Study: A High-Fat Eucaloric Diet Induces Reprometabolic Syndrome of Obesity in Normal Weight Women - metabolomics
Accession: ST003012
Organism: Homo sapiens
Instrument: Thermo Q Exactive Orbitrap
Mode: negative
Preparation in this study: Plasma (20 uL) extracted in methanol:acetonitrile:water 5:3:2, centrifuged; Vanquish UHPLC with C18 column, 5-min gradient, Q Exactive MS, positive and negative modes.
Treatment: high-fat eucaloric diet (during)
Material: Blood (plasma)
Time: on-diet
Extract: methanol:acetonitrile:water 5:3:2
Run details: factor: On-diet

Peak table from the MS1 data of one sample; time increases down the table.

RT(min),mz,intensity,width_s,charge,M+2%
2.22,223.074,5.1e4,3,-,-
2.22,190.062,4.6e4,2,-,-
2.22,226.110,4.5e4,2,-,-
2.22,257.176,3.5e5,2,-,-
2.22,866.585,2.9e5,24,1,-
2.22,890.593,2.7e5,22,-,-
2.22,315.254,1.1e5,4,-,-
2.22,892.601,6.4e4,19,-,-
2.23,453.323,1.5e5,3,-,-
2.23,299.223,7.9e4,3,-,-
2.23,307.202,5.8e4,9,-,-
2.23,351.226,5.4e4,7,-,-
2.23,323.223,4.4e4,4,-,-
2.23,755.428,3.6e4,3,-,-
2.24,820.607,1.1e5,20,-,-
2.24,451.308,5.8e4,1,-,-
2.24,117.054,4.2e4,3,-,-
2.24,501.435,1.8e5,2,1,-
2.24,239.126,1.5e5,2,-,-
2.24,253.142,8.8e4,2,-,-
2.24,579.412,8.1e4,2,-,-
2.24,653.359,6.8e4,8,-,-
2.25,477.344,1.6e5,2,-,-
2.25,406.308,8.6e4,13,-,-
2.25,313.182,5.7e4,2,-,-
2.25,347.263,4.7e4,9,-,-
2.25,743.544,5.7e4,7,-,-
2.25,546.266,5.1e4,2,-,-
2.25,677.450,4.5e4,2,-,-
2.26,237.150,2.0e5,2,-,-
2.26,227.201,1.8e5,4,-,-
2.26,819.596,1.2e5,24,-,-
2.26,751.550,7.6e4,21,-,-
2.26,271.228,4.1e5,3,1,-
2.26,405.305,3.7e5,15,-,-
2.26,449.295,2.7e5,9,1,-
2.26,611.406,2.0e5,6,1,-
2.26,255.197,1.7e5,10,-,-
2.26,295.228,1.6e5,3,-,-
2.26,343.171,9.3e4,12,-,-
2.26,345.283,6.7e4,12,-,-
2.26,267.197,6.4e4,6,-,-
2.26,381.196,5.5e4,9,-,-
2.26,293.213,5.0e4,3,-,-
2.26,221.155,4.5e4,3,-,-
2.27,243.197,2.9e5,6,1,-
2.27,253.181,7.1e4,2,-,-
2.28,716.525,1.1e5,20,-,-
2.28,765.552,5.6e4,3,-,-
2.28,528.255,5.3e4,7,-,-
2.28,531.249,8.7e4,22,-,-
2.29,426.188,3.9e5,17,-,-
2.29,353.209,1.5e5,13,-,-
2.29,431.319,1.3e5,4,1,-
2.29,116.931,7.1e4,6,-,-
2.29,116.924,6.7e4,4,-,-
2.29,363.255,6.1e4,2,-,-
2.29,474.388,5.5e4,7,-,-
2.29,647.206,4.8e4,3,-,-
2.29,213.186,4.5e4,3,-,-
2.29,307.194,2.5e5,14,-,-
2.29,421.300,1.0e5,23,-,-
2.29,549.290,9.2e4,14,-,-
2.29,795.576,7.0e4,17,-,-
2.30,233.155,3.5e5,2,-,-
2.30,429.302,7.0e4,2,-,-
2.30,375.274,6.1e4,6,-,-
2.30,391.271,4.9e4,14,-,-
2.31,587.239,9.9e4,12,-,-
2.31,701.534,6.7e4,14,-,-
2.31,137.054,5.4e4,3,-,-
2.31,77.013,4.6e4,2,-,-
2.31,166.040,2.9e5,2,-,-
2.31,313.239,2.3e5,3,-,-
2.31,149.008,1.6e5,2,-,-
2.31,387.098,1.1e5,2,-,-
2.31,368.218,9.9e4,13,-,-
2.31,168.077,7.1e4,8,-,-
2.31,340.204,4.7e4,5,-,-
2.32,341.174,2.3e5,10,-,-
2.32,427.183,1.6e5,17,-,-
2.32,389.330,9.8e4,5,-,-
2.32,160.935,7.0e4,7,-,-
2.33,139.061,5.5e4,2,-,-
2.34,232.084,7.8e4,3,-,-
2.34,124.058,6.7e4,9,-,-
2.34,218.068,6.2e4,4,-,-
2.34,91.002,5.9e4,3,-,-
2.34,223.170,3.5e5,2,-,-
2.34,474.388,5.5e4,2,-,-
2.35,365.265,2.2e5,8,-,-
2.35,521.259,1.4e5,20,-,-
2.35,283.228,1.0e5,3,-,-
2.35,123.030,7.4e4,2,-,-
2.35,162.030,6.2e4,6,-,-
2.35,417.305,5.6e4,2,-,-
2.35,545.265,1.4e5,19,-,-
2.35,509.362,7.0e4,6,-,-
2.35,439.256,5.8e4,10,-,-
2.36,205.159,3.2e5,2,-,-
2.36,236.094,6.1e4,3,-,-
2.36,250.145,4.2e5,2,-,-
2.36,677.450,6.2e4,5,-,-
2.36,137.054,6.1e4,2,-,-
2.36,134.046,5.0e4,3,-,-
2.37,81.044,2.3e5,17,-,-
2.37,111.055,2.0e5,18,-,-
2.37,92.032,1.3e5,5,-,-
2.37,94.028,9.3e4,9,-,-
2.37,126.066,9.3e4,3,-,-
2.37,129.975,8.6e4,17,-,-
2.37,112.039,7.8e4,7,-,-
2.37,270.111,5.7e4,2,-,-
2.37,84.020,5.0e4,6,-,-
2.37,96.044,4.9e4,3,-,-
2.38,211.170,2.6e5,2,-,-
2.39,617.063,1.3e5,1,-,-
2.39,245.116,6.8e4,2,-,-
2.39,100.998,3.1e5,4,-,-
2.39,521.395,9.5e4,3,-,-
2.39,535.407,9.0e4,9,-,-
2.39,527.201,6.8e4,5,-,-
2.39,113.071,6.4e4,3,-,-
2.40,527.254,2.0e5,24,-,-
2.40,509.261,1.8e5,19,1,-
2.40,535.274,1.5e5,25,-,-
2.40,764.546,6.7e4,3,-,-
2.40,164.057,6.3e4,6,-,-
2.40,129.029,5.8e4,4,-,-
2.40,87.019,5.6e4,4,-,-
2.40,257.212,1.7e5,7,-,-
2.40,249.186,1.5e5,2,-,-
2.40,213.078,8.9e4,4,-,-
2.40,137.082,8.8e4,14,-,-
2.40,481.354,7.9e4,3,-,-
2.40,144.922,7.4e4,4,-,-
2.40,267.112,6.6e4,4,-,-
2.40,258.100,5.4e4,3,-,-
2.41,445.239,3.9e5,26,1,-
2.41,444.245,3.0e5,23,-,-
2.41,529.466,2.2e5,2,-,-
2.41,389.336,2.0e5,15,-,-
2.41,607.444,1.6e5,2,-,-
2.41,780.520,1.6e5,15,-,-
2.41,361.278,1.5e5,27,-,-
2.41,389.331,1.2e5,3,-,-
2.41,267.158,9.7e4,1,-,-
2.41,545.210,8.8e4,11,-,-
2.41,617.483,8.3e4,19,-,-
2.41,116.932,8.2e4,5,-,-
2.41,418.344,7.8e4,13,-,-
2.41,785.671,7.8e4,15,-,-
2.41,160.934,6.7e4,4,-,-
2.41,803.564,6.0e4,4,-,-
2.41,175.098,2.1e5,14,-,-
2.41,202.109,2.0e5,5,-,-
2.41,148.087,1.4e5,11,-,-
2.41,160.087,1.4e5,13,-,-
2.41,137.071,1.3e5,5,-,-
2.41,178.073,1.2e5,20,-,-
2.41,203.105,9.9e4,15,-,-
2.41,238.110,9.9e4,12,-,-
2.41,162.086,9.1e4,16,-,-
2.41,185.046,8.8e4,15,-,-
2.41,106.045,8.6e4,4,-,-
2.41,97.003,7.9e4,8,-,-
2.41,221.104,7.9e4,5,-,-
2.41,319.143,7.8e4,2,-,-
2.41,77.013,6.4e4,4,-,-
2.41,250.085,6.4e4,3,-,-
2.41,276.100,6.4e4,3,-,-
2.42,275.202,1.1e5,1,-,-
2.42,551.363,1.1e5,20,-,-
2.42,495.318,8.5e4,12,-,-
2.42,493.285,6.6e4,2,-,-
2.42,867.590,6.5e4,6,-,-
2.42,297.244,4.2e5,5,1,-
2.42,299.259,2.3e5,5,-,-
2.42,179.093,1.1e5,16,-,-
2.44,779.519,2.2e5,16,-,-
2.44,463.344,1.0e5,12,-,-
2.44,347.263,7.5e4,15,-,-
2.44,471.264,2.7e5,19,-,-
2.44,470.286,2.0e5,25,-,-
2.44,456.271,1.3e5,23,-,-
2.44,526.204,1.2e5,25,-,-
2.44,513.238,1.1e5,22,-,-
2.45,299.202,2.7e5,2,-,-
2.45,389.258,1.3e5,22,-,-
2.45,115.919,5.2e4,4,-,-
2.46,110.071,1.6e5,14,-,-
2.46,124.014,7.9e4,3,-,-
2.46,207.088,7.3e4,18,-,-
2.46,209.083,7.2e4,10,-,-
2.46,134.046,6.1e4,6,-,-
2.46,223.028,1.7e5,2,-,-
2.46,781.519,7.0e4,2,-,-
2.46,671.297,6.2e4,7,-,-
2.47,165.040,2.5e5,3,-,-
2.47,492.282,1.8e5,26,-,-
